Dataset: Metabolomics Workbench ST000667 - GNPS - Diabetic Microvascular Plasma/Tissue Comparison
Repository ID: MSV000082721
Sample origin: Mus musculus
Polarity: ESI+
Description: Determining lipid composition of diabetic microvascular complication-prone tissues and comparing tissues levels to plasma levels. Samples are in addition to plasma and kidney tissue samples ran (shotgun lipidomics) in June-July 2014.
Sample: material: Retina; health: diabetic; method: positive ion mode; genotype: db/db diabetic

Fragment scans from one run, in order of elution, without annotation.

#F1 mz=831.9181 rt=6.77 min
[184.0728, 51]|[185.0755, 4]|[786.5995, 7]|[810.5989, 100]|[811.6033, 94]

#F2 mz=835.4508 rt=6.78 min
[125.0002, 4]|[184.0737, 100]|[185.0766, 18]|[832.9125, 7]

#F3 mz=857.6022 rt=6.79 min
[146.9821, 3]|[652.5373, 8]|[673.5161, 17]|[674.5150, 92]|[797.5076, 13]|[798.5121, 100]

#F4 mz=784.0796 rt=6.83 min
[146.9835, 8]|[184.0728, 100]|[185.0812, 5]|[321.2063, 5]|[449.2009, 5]|[506.3649, 8]|[527.3262, 5]|[577.5182, 25]|[578.5212, 16]|[600.4988, 19]|[628.5211, 6]|[697.4739, 5]|[724.4923, 48]|[756.5563, 20]

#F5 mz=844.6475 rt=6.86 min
[184.0735, 13]|[786.5994, 100]|[844.6478, 18]

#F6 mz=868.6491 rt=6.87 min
[184.0735, 11]|[727.5624, 3]|[810.5983, 100]|[868.6494, 15]

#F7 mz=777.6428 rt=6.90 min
[184.0737, 38]|[185.0765, 3]|[361.2739, 4]|[362.2752, 3]|[387.2892, 4]|[388.2931, 5]|[390.2779, 3]|[391.2803, 2]|[416.2911, 2]|[417.2966, 2]|[636.5411, 9]|[718.5753, 7]|[719.5735, 78]|[777.6390, 100]

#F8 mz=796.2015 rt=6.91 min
[651.5290, 4]|[652.5356, 17]|[653.5391, 17]|[654.5427, 100]|[655.5471, 4]

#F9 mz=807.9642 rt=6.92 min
[184.0739, 25]|[185.0794, 4]|[651.5154, 3]|[651.5400, 7]|[652.5375, 100]|[666.5589, 4]|[748.5767, 5]|[749.5865, 78]|[786.5984, 3]|[787.6093, 2]

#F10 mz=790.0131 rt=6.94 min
[184.0722, 59]|[185.0767, 24]|[186.0794, 13]|[341.3048, 8]|[603.5291, 100]|[604.5560, 10]|[627.5281, 11]|[628.5318, 10]|[629.5488, 12]|[652.5361, 17]|[731.6031, 8]|[744.5373, 13]|[768.5490, 20]|[769.5500, 14]

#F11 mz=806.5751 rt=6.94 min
[184.0724, 35]|[623.5042, 2]|[651.4922, 5]|[651.5322, 100]|[665.5328, 2]|[665.5583, 5]|[747.5989, 6]|[748.5858, 46]|[748.6156, 9]|[763.4513, 3]|[803.9714, 4]

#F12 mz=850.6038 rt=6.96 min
[59.0630, 1]|[184.0732, 5]|[185.0764, 1]|[627.5298, 2]|[651.5305, 41]|[665.5393, 1]|[768.5905, 1]|[790.5016, 1]|[792.5515, 36]|[850.6092, 100]

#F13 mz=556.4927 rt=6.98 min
[95.0896, 7]|[237.2151, 9]|[257.2038, 5]|[283.2330, 9]|[284.3319, 8]|[285.2438, 84]|[311.2604, 56]|[313.2672, 5]|[313.2872, 5]|[371.2202, 6]|[521.4523, 100]|[521.4775, 13]|[539.4075, 9]|[556.4951, 40]

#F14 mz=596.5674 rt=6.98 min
[59.0623, 19]|[59.0687, 5]|[177.1090, 3]|[225.1116, 1]|[477.3765, 5]|[477.4024, 28]|[489.4042, 5]|[538.5260, 2]|[561.4464, 27]|[596.5740, 100]

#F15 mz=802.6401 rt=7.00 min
[184.0738, 15]|[744.5907, 100]|[802.6392, 18]

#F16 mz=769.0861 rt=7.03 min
[341.3056, 12]|[627.5341, 100]|[628.5383, 5]

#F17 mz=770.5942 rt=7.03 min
[184.0737, 15]|[341.3058, 4]|[342.3084, 5]|[343.3127, 2]|[576.5525, 6]|[627.5356, 10]|[628.5363, 17]|[629.5416, 100]

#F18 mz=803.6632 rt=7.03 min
[184.0729, 12]|[414.3101, 3]|[744.5898, 8]|[745.5929, 100]

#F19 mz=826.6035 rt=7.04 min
[59.0626, 2]|[341.3058, 3]|[627.5353, 66]|[766.5711, 2]|[768.5502, 51]|[826.6056, 100]

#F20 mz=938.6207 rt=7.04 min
[184.0729, 13]|[603.5255, 4]|[744.5919, 100]

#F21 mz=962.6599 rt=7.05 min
[184.0739, 8]|[195.0362, 2]|[341.3069, 1]|[574.5352, 1]|[627.5336, 14]|[709.5014, 1]|[709.5264, 1]|[768.5671, 23]|[770.6060, 1]|[959.5743, 1]|[962.6576, 100]

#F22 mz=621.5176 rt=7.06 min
[59.0626, 23]|[195.0346, 6]|[280.2790, 6]|[548.4299, 6]|[621.5189, 100]

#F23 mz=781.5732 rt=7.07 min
[478.3315, 2]|[492.3415, 4]|[514.4612, 2]|[587.5467, 59]|[598.5519, 54]|[722.5435, 100]

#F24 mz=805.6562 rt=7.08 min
[184.0732, 12]|[636.5345, 3]|[664.5803, 4]|[746.6040, 6]|[747.6070, 100]|[805.6611, 18]

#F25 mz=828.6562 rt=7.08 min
[184.0732, 16]|[687.5692, 3]|[768.6084, 10]|[770.6016, 100]

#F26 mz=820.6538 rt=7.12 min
[184.0737, 13]|[762.5971, 100]|[820.6467, 17]

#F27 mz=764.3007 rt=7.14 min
[125.0005, 5]|[184.0738, 100]|[185.0767, 16]

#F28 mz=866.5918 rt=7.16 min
[184.0822, 2]|[601.5209, 8]|[681.5779, 9]|[725.5005, 22]|[784.4858, 3]|[784.5802, 100]|[808.6093, 13]|[866.5809, 89]

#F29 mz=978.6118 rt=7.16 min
[601.5197, 5]|[725.4997, 11]|[762.5829, 7]|[762.5941, 7]|[784.5804, 100]|[978.6098, 20]

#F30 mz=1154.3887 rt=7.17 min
[184.0759, 5]|[385.2750, 3]|[601.5614, 26]|[602.5563, 16]|[602.5863, 17]|[762.5975, 100]|[763.5906, 4]|[763.6078, 16]|[784.5214, 4]|[784.5779, 72]|[784.6219, 4]|[788.6220, 8]|[1154.3953, 5]

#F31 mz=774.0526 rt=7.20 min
[184.0737, 62]|[185.0781, 12]|[265.2709, 13]|[574.5449, 13]|[575.5543, 27]|[575.5861, 12]|[593.5569, 17]|[593.5780, 14]|[630.5493, 21]|[631.5585, 25]|[632.5538, 76]|[725.4895, 14]|[755.6180, 100]|[762.5962, 34]

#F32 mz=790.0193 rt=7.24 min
[86.0981, 4]|[125.0002, 9]|[184.0733, 100]|[184.9619, 3]|[185.0760, 36]|[525.3727, 3]|[787.0861, 12]

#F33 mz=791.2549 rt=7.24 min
[125.0001, 4]|[184.0735, 100]|[185.0765, 30]|[186.0776, 12]|[788.0869, 4]

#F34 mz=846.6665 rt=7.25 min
[184.0732, 12]|[788.6128, 100]|[846.6669, 12]

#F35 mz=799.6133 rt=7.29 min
[184.0728, 18]|[605.5493, 5]|[627.5331, 11]|[751.5204, 13]|[788.6139, 100]|[789.6148, 5]|[791.6208, 3]|[799.6026, 20]

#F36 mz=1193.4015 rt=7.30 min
[184.0710, 12]|[627.5483, 6]|[751.5220, 11]|[776.6210, 3]|[787.6686, 3]|[788.6171, 81]|[788.6589, 7]|[789.6144, 5]|[807.6226, 4]|[810.5984, 100]|[811.6154, 8]|[822.5319, 4]|[836.6044, 5]|[1193.3986, 11]

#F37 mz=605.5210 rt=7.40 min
[57.0721, 9]|[59.0634, 34]|[147.0238, 6]|[205.0453, 8]|[213.1618, 6]|[215.1398, 11]|[217.0177, 100]|[223.0543, 20]|[265.2528, 12]|[271.2085, 28]|[279.1125, 43]|[335.1724, 23]|[411.0507, 68]|[417.1595, 8]

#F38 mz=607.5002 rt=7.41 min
[59.0637, 100]|[60.0676, 4]|[217.0160, 95]|[218.0289, 16]|[224.0559, 40]|[412.0525, 22]|[413.0974, 33]|[413.2107, 54]|[530.4804, 25]|[549.3358, 50]|[607.4965, 79]

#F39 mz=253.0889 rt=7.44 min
[59.0634, 37]|[88.9389, 3]|[114.9537, 3]|[116.9685, 74]|[134.9793, 6]|[152.9888, 3]|[195.0361, 100]|[253.0884, 14]

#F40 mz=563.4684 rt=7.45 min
[59.0616, 1]|[195.0275, 4]|[298.3406, 3]|[369.2611, 2]|[518.4636, 16]|[550.6259, 26]|[550.6420, 4]|[563.4641, 100]

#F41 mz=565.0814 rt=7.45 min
[116.9684, 4]|[161.0932, 2]|[195.0350, 26]|[203.0995, 2]|[268.9462, 3]|[311.0007, 5]|[329.0054, 15]|[353.0427, 6]|[371.0524, 100]|[473.4066, 4]|[529.4631, 3]|[565.0854, 22]

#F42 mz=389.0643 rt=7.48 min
[116.9679, 45]|[134.9780, 4]|[152.9884, 5]|[195.0354, 100]|[371.0522, 19]|[389.0633, 8]

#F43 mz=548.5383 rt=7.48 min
[252.2684, 5]|[264.2686, 66]|[282.2783, 10]|[530.5259, 10]|[548.5369, 100]

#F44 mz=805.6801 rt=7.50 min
[184.0736, 36]|[294.3163, 3]|[307.3013, 4]|[392.2917, 44]|[393.2960, 26]|[413.3040, 73]|[414.3087, 96]|[536.3025, 4]|[537.3125, 11]|[663.5764, 5]|[664.5748, 53]|[787.5814, 8]|[803.0462, 3]|[805.6750, 100]

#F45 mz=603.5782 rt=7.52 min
[59.0632, 13]|[123.1163, 3]|[413.1070, 1]|[464.4396, 4]|[464.4589, 1]|[530.3759, 1]|[530.4906, 9]|[530.5167, 1]|[601.6472, 1]|[603.5807, 100]

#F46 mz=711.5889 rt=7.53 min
[59.0628, 10]|[217.0159, 3]|[311.2968, 9]|[411.2946, 1]|[411.3147, 4]|[711.5794, 100]

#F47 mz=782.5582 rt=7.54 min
[217.0142, 4]|[262.2525, 8]|[262.2715, 2]|[419.3430, 4]|[584.5751, 3]|[584.5933, 2]|[588.5344, 58]|[599.5099, 3]|[602.5820, 16]|[641.5753, 4]|[641.5968, 5]|[723.4965, 2]|[764.6305, 36]|[782.5699, 100]

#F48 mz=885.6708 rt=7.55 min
[59.0636, 5]|[217.0169, 1]|[663.4855, 2]|[691.5231, 8]|[691.5665, 1]|[691.5901, 4]|[700.5045, 2]|[700.5353, 1]|[798.5259, 5]|[822.5204, 2]|[825.5053, 15]|[825.5310, 1]|[827.5868, 1]|[885.6669, 100]

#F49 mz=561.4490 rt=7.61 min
[59.0638, 47]|[221.1141, 5]|[561.4498, 100]

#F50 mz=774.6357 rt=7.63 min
[184.0719, 15]|[195.0324, 1]|[371.1036, 1]|[631.5605, 1]|[633.5702, 7]|[731.4899, 1]|[774.6315, 100]

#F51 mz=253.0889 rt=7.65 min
[59.0632, 37]|[88.9373, 3]|[116.9685, 68]|[134.9790, 6]|[152.9899, 3]|[195.0363, 100]|[253.0887, 14]

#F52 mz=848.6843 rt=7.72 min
[184.0720, 11]|[790.6243, 100]|[848.6771, 31]

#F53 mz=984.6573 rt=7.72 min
[184.0720, 8]|[790.6265, 100]|[826.5502, 3]|[836.6569, 2]|[848.5648, 4]|[924.5458, 3]|[926.6242, 4]|[940.5376, 3]|[984.6576, 43]

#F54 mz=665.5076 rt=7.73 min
[161.0951, 1]|[411.0501, 4]|[439.2019, 1]|[440.2052, 2]|[441.2094, 3]|[496.2666, 5]|[497.2720, 11]|[530.4525, 3]|[552.3351, 4]|[553.3340, 12]|[605.1053, 3]|[608.4040, 4]|[609.3933, 14]|[665.5057, 100]

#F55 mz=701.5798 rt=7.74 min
[59.0638, 23]|[603.5286, 13]|[641.3510, 7]|[685.4294, 10]|[701.5754, 100]

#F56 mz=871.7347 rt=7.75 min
[184.0727, 14]|[253.0919, 3]|[677.5797, 5]|[677.6086, 8]|[811.6390, 5]|[813.6168, 3]|[813.6797, 100]|[813.7346, 3]|[871.7402, 21]

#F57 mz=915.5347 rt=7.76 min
[59.0626, 5]|[195.0371, 13]|[253.0893, 35]|[721.5049, 100]|[732.6038, 3]|[852.5778, 4]|[857.4711, 5]|[857.4969, 2]|[915.5331, 9]

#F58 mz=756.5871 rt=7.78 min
[339.2886, 7]|[364.2599, 3]|[365.3047, 19]|[367.3206, 5]|[390.2814, 3]|[392.2909, 8]|[393.3339, 6]|[418.3106, 3]|[488.3144, 2]|[551.4975, 1]|[615.5686, 12]|[738.5649, 1]|[754.1803, 1]|[756.5823, 100]

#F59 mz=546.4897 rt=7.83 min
[57.0738, 5]|[83.0923, 6]|[97.1007, 3]|[107.0470, 17]|[149.0586, 30]|[163.1148, 10]|[167.0676, 12]|[179.0700, 10]|[217.1415, 4]|[399.3120, 6]|[417.3394, 78]|[473.3983, 100]|[529.4572, 35]

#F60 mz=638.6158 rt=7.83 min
[59.0614, 9]|[313.2744, 42]|[315.2775, 18]|[363.2825, 8]|[364.2927, 46]|[490.4091, 18]|[519.4346, 6]|[523.4846, 5]|[602.5101, 7]|[603.5239, 39]|[620.5867, 10]|[621.5416, 40]|[638.6071, 100]

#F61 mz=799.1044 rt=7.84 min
[217.0179, 55]|[393.0446, 3]|[411.0458, 100]|[587.0582, 10]|[604.5887, 2]|[605.0715, 33]|[618.5984, 2]|[781.0944, 3]|[799.0952, 18]

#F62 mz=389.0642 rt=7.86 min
[116.9685, 31]|[134.9794, 5]|[152.9880, 2]|[195.0358, 100]|[371.0527, 20]|[389.0658, 7]

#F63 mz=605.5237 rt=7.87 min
[59.0622, 11]|[217.0180, 100]|[217.1065, 5]|[409.7506, 4]|[411.0415, 75]|[541.4302, 13]|[569.4376, 5]|[569.4570, 5]|[605.5240, 73]

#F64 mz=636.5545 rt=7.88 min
[59.0605, 3]|[262.2494, 2]|[289.2504, 7]|[313.2720, 25]|[313.2884, 4]|[337.2733, 13]|[339.2800, 6]|[339.2969, 5]|[363.2857, 12]|[363.3022, 7]|[441.9899, 9]|[601.5199, 100]|[619.5222, 26]|[636.5491, 71]

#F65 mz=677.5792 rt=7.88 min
[59.0639, 100]|[579.5313, 22]

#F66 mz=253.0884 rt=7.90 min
[59.0638, 42]|[88.9389, 3]|[114.9541, 3]|[116.9687, 77]|[134.9791, 7]|[152.9889, 2]|[195.0372, 100]|[253.0911, 12]

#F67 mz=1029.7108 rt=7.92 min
[184.0716, 7]|[835.6526, 2]|[857.6418, 9]|[981.6273, 8]|[1018.7197, 100]|[1019.7177, 3]|[1022.7264, 2]|[1029.7196, 12]

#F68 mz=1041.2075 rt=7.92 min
[835.6569, 7]|[857.6385, 100]|[858.6439, 8]|[981.6327, 95]|[982.6339, 11]|[1041.2087, 13]

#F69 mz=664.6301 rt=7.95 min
[59.0636, 25]|[280.2641, 12]|[340.2899, 27]|[440.2129, 46]|[496.2522, 16]|[496.2729, 89]|[532.8893, 34]|[549.4973, 52]|[552.3357, 61]|[591.4887, 81]|[608.4009, 100]|[629.5368, 32]|[629.5814, 55]|[647.5549, 56]

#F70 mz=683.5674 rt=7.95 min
[59.0634, 33]|[237.0856, 28]|[263.2508, 7]|[384.1584, 3]|[579.5326, 11]|[665.6154, 4]|[665.6519, 35]|[666.4605, 100]|[683.5613, 55]

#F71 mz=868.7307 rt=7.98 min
[59.0609, 13]|[59.0694, 11]|[184.0739, 61]|[264.2701, 19]|[630.6052, 15]|[630.6299, 14]|[674.6211, 11]|[683.5820, 15]|[683.6071, 58]|[792.6398, 17]|[792.6848, 62]|[810.5978, 100]|[810.6304, 28]|[810.6802, 36]

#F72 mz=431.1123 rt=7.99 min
[98.9888, 3]|[116.9691, 20]|[152.9917, 4]|[195.0373, 87]|[237.0811, 100]|[431.1092, 9]

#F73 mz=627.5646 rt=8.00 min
[59.0630, 34]|[121.1049, 4]|[145.1024, 2]|[211.1591, 4]|[293.2287, 17]|[308.2075, 2]|[311.2335, 11]|[329.2415, 5]|[609.5217, 14]|[627.5587, 100]

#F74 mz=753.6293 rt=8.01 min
[59.0633, 5]|[170.1367, 2]|[321.2097, 7]|[361.2697, 1]|[393.3002, 5]|[394.3029, 1]|[559.5324, 3]|[591.5052, 1]|[633.4793, 12]|[692.5276, 1]|[693.4927, 23]|[693.5390, 6]|[693.5623, 9]|[753.6307, 100]

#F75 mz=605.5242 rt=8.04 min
[59.0626, 25]|[217.0176, 83]|[264.2764, 8]|[411.0457, 94]|[517.4556, 12]|[605.5210, 100]

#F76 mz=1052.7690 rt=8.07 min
[184.0724, 5]|[992.5114, 6]|[992.6914, 3]|[994.7227, 100]|[994.7713, 15]|[1035.5327, 4]|[1052.7788, 39]

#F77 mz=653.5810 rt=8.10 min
[59.0628, 30]|[60.0706, 1]|[195.0236, 1]|[355.2803, 2]|[356.2812, 2]|[595.5796, 10]|[596.4651, 3]|[635.5588, 2]|[653.5767, 100]

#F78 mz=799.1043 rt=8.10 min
[217.0176, 49]|[393.0318, 4]|[411.0448, 100]|[605.0750, 30]|[799.0977, 18]

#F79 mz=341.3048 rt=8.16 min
[57.0365, 8]|[59.0658, 13]|[81.0832, 9]|[147.0022, 8]|[152.0621, 34]|[153.0662, 8]|[161.8484, 13]|[165.0810, 18]|[201.0453, 10]|[215.0252, 33]|[228.0910, 21]|[229.0405, 52]|[259.0627, 100]|[262.9740, 25]

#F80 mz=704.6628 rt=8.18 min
[59.0632, 18]|[262.2485, 1]|[610.6044, 1]|[628.5943, 4]|[704.6610, 100]

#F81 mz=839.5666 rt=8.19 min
[195.0372, 36]|[626.9940, 25]|[645.5445, 13]|[653.5404, 7]|[654.5370, 32]|[654.5797, 44]|[655.6106, 19]|[655.6383, 20]|[656.6144, 47]|[779.6042, 67]|[779.6435, 7]|[780.6165, 100]|[837.7009, 38]|[839.5675, 61]

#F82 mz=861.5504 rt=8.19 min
[217.0174, 16]|[667.5283, 100]|[667.5735, 3]|[837.6763, 4]|[838.6856, 7]|[861.5472, 8]

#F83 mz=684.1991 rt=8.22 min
[147.0622, 2]|[221.0851, 10]|[225.0584, 2]|[267.0001, 2]|[281.0517, 7]|[295.0993, 2]|[295.1163, 2]|[341.0186, 19]|[355.0681, 17]|[355.0989, 3]|[359.0219, 4]|[400.9893, 5]|[429.0867, 34]|[684.1987, 100]

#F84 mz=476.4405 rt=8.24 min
[57.0732, 4]|[107.0496, 54]|[108.0537, 17]|[121.0604, 6]|[149.0609, 74]|[150.0632, 30]|[163.1103, 16]|[164.1154, 20]|[167.0718, 35]|[168.0753, 15]|[195.0333, 4]|[205.1244, 5]|[419.3495, 29]|[420.3552, 100]

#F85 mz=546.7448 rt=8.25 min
[161.0916, 8]|[203.1040, 5]|[219.1751, 3]|[235.1628, 10]|[261.1478, 23]|[276.1747, 36]|[403.2267, 5]|[417.3414, 2]|[419.3573, 11]|[475.4176, 3]|[487.4345, 3]|[487.4515, 16]|[529.4597, 100]

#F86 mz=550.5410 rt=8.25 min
[107.0503, 21]|[108.0536, 11]|[149.0604, 47]|[150.0635, 32]|[151.0655, 10]|[163.1118, 8]|[167.0708, 23]|[168.0739, 16]|[419.3525, 11]|[420.3559, 58]|[421.3593, 85]|[476.4182, 42]|[477.4216, 100]|[533.4829, 23]

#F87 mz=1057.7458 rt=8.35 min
[184.0735, 6]|[885.6741, 8]|[999.7579, 4]|[1009.6624, 13]|[1046.7535, 100]|[1047.7570, 4]|[1048.7616, 3]|[1057.7445, 13]

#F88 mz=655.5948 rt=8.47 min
[59.0629, 24]|[293.2236, 7]|[311.2397, 4]|[356.2930, 5]|[382.3081, 1]|[550.4827, 1]|[550.5092, 3]|[637.5582, 13]|[637.6183, 2]|[638.3081, 1]|[655.5856, 100]

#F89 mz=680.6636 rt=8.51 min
[59.0632, 15]|[264.2680, 1]|[381.3020, 1]|[439.2017, 1]|[495.2646, 5]|[551.3267, 6]|[604.6031, 4]|[607.3893, 8]|[622.6118, 1]|[662.6414, 2]|[663.4519, 23]|[678.4846, 1]|[680.6644, 100]

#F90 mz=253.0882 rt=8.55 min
[59.0630, 40]|[88.9366, 3]|[114.9515, 2]|[116.9679, 72]|[134.9782, 7]|[152.9897, 2]|[195.0359, 100]|[253.0897, 13]

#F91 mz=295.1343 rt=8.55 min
[116.9681, 54]|[134.9773, 6]|[152.9879, 4]|[195.0347, 86]|[237.0820, 100]|[295.1387, 2]
